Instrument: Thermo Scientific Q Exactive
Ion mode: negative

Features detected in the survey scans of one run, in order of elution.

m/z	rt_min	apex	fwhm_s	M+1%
800.049	15.36	2.1e5	12	-
710.981	15.36	1.4e5	6	-
156.001	15.36	8.4e4	11	-
839.045	15.37	4.4e5	11	-
472.036	15.37	4.2e5	20	-
985.508	15.37	3.7e5	12	-
429.023	15.37	3.4e5	12	-
785.515	15.37	2.6e5	3	-
388.274	15.37	1.8e5	17	-
675.038	15.37	1.7e5	8	-
180.037	15.38	1.9e5	11	-
209.999	15.38	1.7e5	6	-
608.990	15.38	1.1e5	8	-
534.994	15.38	7.8e4	3	-
605.016	15.39	2.3e5	5	-
72.072	15.39	5.7e4	13	-
659.001	15.39	3.7e5	6	-
874.485	15.39	2.4e5	3	-
155.032	15.39	2.3e5	20	-
224.131	15.39	7.6e4	10	-
974.029	15.40	3.6e5	6	-
908.018	15.40	3.5e5	4	-
456.016	15.40	2.6e5	4	-
140.985	15.40	2.1e5	4	-
141.051	15.40	2.0e5	3	-
538.020	15.40	1.1e5	5	-
386.939	15.40	8.7e4	11	-
633.539	15.41	3.2e5	16	-
718.046	15.41	2.7e5	11	-
751.983	15.41	2.1e5	6	-
140.988	15.41	2.1e5	12	-
387.785	15.41	2.0e5	10	-
224.999	15.41	1.5e5	10	-
505.766	15.41	7.5e4	10	-
879.497	15.42	1.8e5	4	-
305.858	15.42	1.3e5	5	-
660.004	15.42	7.6e4	5	-
74.024	15.42	6.1e4	4	-
563.012	15.43	4.2e5	6	-
717.017	15.43	2.1e5	9	-
851.526	15.43	2.0e5	3	-
703.511	15.43	1.9e5	6	-
715.646	15.43	1.8e5	19	-
905.009	15.44	3.7e5	6	-
632.532	15.44	3.1e5	19	-
996.986	15.44	1.9e5	3	-
387.787	15.44	1.8e5	8	-
70.358	15.44	5.0e4	6	-
80.925	15.44	4.9e4	5	-
757.042	15.45	4.5e5	4	-
785.014	15.45	3.9e5	5	-
963.051	15.45	3.5e5	6	-
674.538	15.45	3.0e5	3	-
577.547	15.45	1.0e5	33	-
740.502	15.45	7.8e4	7	-
83.025	15.45	6.9e4	4	-
703.011	15.46	3.9e5	8	-
158.939	15.46	2.4e5	6	-
526.987	15.46	2.0e5	7	-
292.003	15.46	7.4e4	9	-
95.025	15.46	6.0e4	4	-
619.019	15.47	4.1e5	11	-
633.546	15.47	3.1e5	13	-
867.017	15.47	3.0e5	6	-
701.022	15.47	2.6e5	4	-
839.546	15.47	2.6e5	2	-
792.483	15.47	2.1e5	7	80
714.431	15.47	1.9e5	7	-
769.023	15.48	4.6e5	6	-
646.018	15.48	4.3e5	3	-
744.012	15.48	3.8e5	9	49
673.027	15.48	3.4e5	36	-
826.015	15.48	3.3e5	13	56
632.524	15.48	3.1e5	20	-
949.018	15.48	2.5e5	2	-
305.083	15.48	2.0e5	12	-
387.113	15.48	1.7e5	4	-
85.595	15.48	8.4e4	24	-
554.040	15.49	4.6e5	13	-
576.997	15.49	2.9e5	12	-
755.995	15.49	1.9e5	4	-
183.013	15.49	1.7e5	8	-
649.008	15.50	4.3e5	6	-
731.012	15.50	3.1e5	8	-
374.006	15.50	2.1e5	7	-
608.990	15.50	9.9e4	4	-
97.026	15.50	7.4e4	13	-
304.945	15.50	6.4e4	7	-
669.978	15.51	1.5e5	6	-
238.994	15.52	2.5e5	12	-
444.984	15.52	2.2e5	3	-
554.014	15.52	1.7e5	4	-
554.005	15.52	1.3e5	4	-
222.982	15.52	7.5e4	7	-
792.483	15.53	3.2e5	3	-
915.485	15.53	2.4e5	6	-
595.491	15.53	2.3e5	4	-
985.510	15.53	2.2e5	4	-
347.019	15.53	3.3e5	11	-
833.483	15.53	2.8e5	3	-
